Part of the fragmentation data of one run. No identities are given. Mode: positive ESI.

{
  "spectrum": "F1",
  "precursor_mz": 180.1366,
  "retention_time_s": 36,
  "ions": [[103.0513, 63], [107.0724, 49], [119.0670, 89], [121.0654, 420], [122.0694, 89], [133.0501, 73], [147.0653, 49], [149.0901, 77], [150.0577, 54], [180.1391, 999]]
}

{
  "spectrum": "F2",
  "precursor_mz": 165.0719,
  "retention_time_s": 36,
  "ions": [[87.0419, 140], [89.0582, 116], [103.0384, 999], [112.0738, 64], [119.0685, 78], [134.0727, 95], [142.0284, 60], [147.0487, 126], [147.0804, 68], [148.0558, 99]]
}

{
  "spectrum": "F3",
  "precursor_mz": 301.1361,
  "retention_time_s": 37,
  "ions": [[116.0695, 115], [128.0695, 122], [140.0702, 245], [158.0789, 304], [185.0538, 107], [200.0891, 108], [255.1361, 101], [265.1161, 219], [283.1295, 999], [301.1376, 268]]
}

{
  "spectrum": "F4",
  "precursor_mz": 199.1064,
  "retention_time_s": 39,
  "ions": [[116.0719, 104], [128.9485, 143], [135.0833, 89], [138.0885, 95], [152.0694, 98], [162.0920, 74], [175.0623, 137], [182.0872, 122], [188.0385, 101], [199.1071, 999]]
}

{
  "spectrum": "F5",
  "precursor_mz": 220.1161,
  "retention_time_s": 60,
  "ions": [[84.0811, 314], [144.0750, 305], [163.0221, 487], [164.8085, 314], [173.0513, 421], [174.0634, 289], [176.1175, 355], [202.1070, 850], [218.1046, 297], [220.1135, 999]]
}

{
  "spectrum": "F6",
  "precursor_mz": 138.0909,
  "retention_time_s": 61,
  "ions": [[75.9634, 45], [104.0303, 31], [113.0383, 99], [113.9640, 32], [126.0443, 327], [128.0383, 36], [132.9705, 27], [135.0483, 266], [138.0926, 999]]
}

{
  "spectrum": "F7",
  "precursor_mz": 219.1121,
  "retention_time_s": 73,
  "ions": [[84.0442, 108], [100.0764, 104], [125.9930, 126], [159.0640, 108], [173.0366, 104], [174.0815, 111], [195.0777, 111], [205.0379, 108], [217.1044, 999], [219.1087, 737]]
}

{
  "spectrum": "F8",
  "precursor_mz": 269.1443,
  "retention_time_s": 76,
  "ions": [[100.0798, 95], [110.0683, 76], [208.0985, 87], [209.0959, 125], [238.1261, 103], [241.0679, 101], [249.1468, 90], [252.1402, 82], [253.0681, 82], [269.1481, 999]]
}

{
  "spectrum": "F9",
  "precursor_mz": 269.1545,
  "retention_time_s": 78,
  "ions": [[110.0695, 303], [153.0535, 94], [160.0037, 114], [180.1097, 91], [215.0967, 87], [227.1448, 114], [235.0234, 94], [238.1123, 111], [239.0947, 114], [269.1511, 999]]
}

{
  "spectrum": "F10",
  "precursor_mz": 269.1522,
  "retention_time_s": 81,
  "ions": [[82.0694, 66], [101.0568, 89], [135.0569, 68], [154.0409, 89], [169.0988, 182], [202.0691, 77], [217.0565, 86], [223.1519, 68], [229.0170, 75], [269.1544, 999]]
}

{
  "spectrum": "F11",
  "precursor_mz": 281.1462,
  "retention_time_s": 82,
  "ions": [[94.0688, 110], [116.0706, 251], [133.0854, 97], [136.0765, 999], [141.1054, 101], [167.1208, 116], [182.1111, 122], [203.9413, 97], [273.0998, 145], [281.1450, 254]]
}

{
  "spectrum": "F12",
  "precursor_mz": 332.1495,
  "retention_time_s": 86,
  "ions": [[90.0610, 119], [184.0742, 110], [225.1193, 223], [227.1968, 122], [237.1016, 153], [267.0874, 113], [271.1182, 147], [312.1076, 131], [330.1628, 238], [332.1509, 999]]
}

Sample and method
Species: Homo sapiens
MS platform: maXis impact HD
Material: stool (fecal swab)
Extract: 90% ethanol-water
Method: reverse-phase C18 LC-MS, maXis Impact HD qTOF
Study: American Gut Phase 1 - Metabolomics
MassIVE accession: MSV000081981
